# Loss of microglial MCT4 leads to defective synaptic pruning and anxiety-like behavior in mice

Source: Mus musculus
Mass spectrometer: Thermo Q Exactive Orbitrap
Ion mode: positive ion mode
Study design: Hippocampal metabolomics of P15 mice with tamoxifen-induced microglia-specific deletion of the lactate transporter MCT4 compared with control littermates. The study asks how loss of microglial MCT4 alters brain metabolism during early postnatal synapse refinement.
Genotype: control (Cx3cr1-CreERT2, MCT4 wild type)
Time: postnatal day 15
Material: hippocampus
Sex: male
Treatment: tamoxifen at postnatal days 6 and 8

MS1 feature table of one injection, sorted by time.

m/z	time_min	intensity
326.920	0.55	5.0e4
117.970	0.55	4.2e4
224.996	0.55	4.1e4
138.986	0.55	3.8e4
234.170	0.55	3.6e4
323.888	0.55	3.6e4
119.957	0.55	3.5e4
102.115	0.56	1.9e5
85.089	0.56	1.1e5
89.008	0.56	9.7e4
305.148	0.56	8.4e4
98.060	0.56	3.0e4
133.975	0.56	1.2e5
93.602	0.56	1.1e5
91.505	0.56	8.4e4
125.964	0.56	7.5e4
101.618	0.56	5.2e4
124.087	0.56	3.6e4
68.993	0.57	3.7e5
181.988	0.57	2.5e5
208.087	0.57	2.2e5
112.112	0.57	1.9e5
73.586	0.57	1.2e5
65.073	0.57	1.1e5
305.900	0.57	1.1e5
210.085	0.57	1.1e5
119.025	0.57	5.9e4
147.163	0.57	5.6e4
265.145	0.57	5.5e4
188.458	0.57	5.5e4
232.961	0.57	4.6e4
269.284	0.57	4.0e4
287.889	0.57	5.2e5
328.915	0.57	3.7e5
73.532	0.57	3.6e5
72.937	0.57	2.9e5
202.228	0.57	2.3e5
153.994	0.57	1.8e5
154.997	0.57	1.7e5
188.212	0.57	1.6e5
132.978	0.57	1.6e5
154.985	0.57	1.2e5
173.001	0.57	6.5e4
111.055	0.57	4.0e4
166.991	0.57	3.6e4
97.969	0.58	2.2e5
158.972	0.58	9.9e4
98.961	0.58	5.7e4
181.015	0.58	5.1e4
184.986	0.58	5.8e5
255.939	0.58	5.5e5
192.062	0.58	4.7e5
296.966	0.58	4.1e5
103.050	0.58	2.9e5
218.223	0.58	1.8e5
90.007	0.58	1.2e5
194.059	0.58	9.8e4
146.497	0.58	8.8e4
155.502	0.58	8.6e4
244.947	0.58	8.5e4
194.975	0.58	8.4e4
225.996	0.58	7.9e4
90.005	0.58	7.8e4
323.926	0.58	7.5e4
249.012	0.58	6.0e4
77.001	0.58	6.0e4
182.033	0.58	5.5e4
187.964	0.58	4.9e4
74.531	0.59	6.1e5
101.025	0.59	5.7e5
95.546	0.59	4.6e5
91.543	0.59	4.3e5
169.046	0.59	4.1e5
203.007	0.59	3.8e5
242.000	0.59	3.2e5
265.016	0.59	2.8e5
111.010	0.59	2.4e5
114.559	0.59	2.4e5
149.598	0.59	2.4e5
105.003	0.59	2.1e5
273.949	0.59	1.8e5
179.991	0.59	1.7e5
165.068	0.59	1.6e5
122.521	0.59	1.5e5
71.530	0.59	1.2e5
162.967	0.59	1.2e5
126.595	0.59	1.1e5
91.006	0.59	1.1e5
180.062	0.59	9.9e4
257.977	0.59	9.9e4
157.046	0.59	9.6e4
86.993	0.59	9.4e4
165.051	0.59	9.2e4
280.993	0.59	9.2e4
117.139	0.59	8.4e4
96.535	0.59	8.2e4
139.035	0.59	7.3e4
215.994	0.59	7.0e4
68.982	0.59	6.1e4
149.953	0.60	1.4e5
159.150	0.60	5.6e4
80.035	0.60	4.5e4
74.032	0.60	4.5e5
190.979	0.60	2.0e5
109.076	0.60	1.9e5
239.967	0.60	1.8e5
90.507	0.60	1.7e5
144.102	0.60	1.3e5
192.976	0.60	1.2e5
102.091	0.60	1.2e5
174.160	0.60	1.2e5
133.134	0.60	9.6e4
167.963	0.60	7.9e4
256.939	0.60	7.7e4
139.098	0.60	6.7e4
149.129	0.60	5.5e4
182.962	0.60	4.8e4
143.981	0.60	4.4e4
141.994	0.60	4.4e4
116.071	0.61	3.9e5
188.176	0.61	3.6e5
127.123	0.61	8.3e4
298.187	0.61	8.3e4
202.192	0.61	7.8e4
86.097	0.61	6.0e4
121.069	0.61	5.6e5
112.555	0.61	4.6e5
161.129	0.61	4.6e5
227.114	0.61	4.2e5
298.097	0.61	3.7e5
198.088	0.61	3.2e5
247.038	0.61	3.0e5
129.102	0.61	2.5e5
241.130	0.61	1.8e5
269.020	0.61	1.7e5
224.103	0.61	1.2e5
114.562	0.61	1.2e5
182.056	0.61	8.8e4
136.062	0.61	8.3e4
245.186	0.61	5.8e4
123.594	0.62	6.4e5
200.041	0.62	6.2e5
110.071	0.62	4.9e5
236.908	0.62	4.2e5
170.093	0.62	3.5e5
372.883	0.62	2.7e5
252.881	0.62	2.6e5
220.935	0.62	2.2e5
288.922	0.62	1.9e5
209.946	0.62	1.9e5
229.155	0.62	1.6e5
272.943	0.62	1.2e5
70.065	0.62	9.0e4
170.166	0.62	8.0e4
336.843	0.62	4.9e5
205.155	0.62	4.5e5
223.025	0.62	3.7e5
388.856	0.62	3.7e5
235.057	0.62	3.4e5
194.033	0.62	3.3e5
268.855	0.62	2.9e5
456.844	0.62	2.9e5
472.818	0.62	2.8e5
197.101	0.62	2.7e5
404.830	0.62	2.6e5
362.927	0.62	2.2e5
294.939	0.62	2.1e5
524.831	0.62	1.9e5
440.870	0.62	1.8e5
196.878	0.62	1.6e5
351.990	0.62	1.4e5
430.914	0.62	1.2e5
65.061	0.62	1.2e5
284.137	0.62	1.1e5
798.708	0.63	6.7e5
512.782	0.63	6.5e5
360.833	0.63	6.4e5
79.990	0.63	5.9e5
480.834	0.63	5.7e5
564.796	0.63	5.2e5
682.798	0.63	5.2e5
580.770	0.63	4.9e5
328.885	0.63	4.0e5
231.989	0.63	3.9e5
396.872	0.63	3.4e5
213.075	0.63	3.2e5
352.816	0.63	3.1e5
201.089	0.63	2.9e5
108.949	0.63	2.8e5
176.936	0.63	1.7e5
251.031	0.63	1.4e5
399.145	0.65	4.8e5
254.019	0.65	3.6e5
238.045	0.65	3.5e5
120.966	0.65	3.1e5
316.983	0.65	2.9e5
436.020	0.65	2.8e5
224.027	0.65	2.6e5
261.031	0.65	1.7e5
420.015	0.65	6.7e5
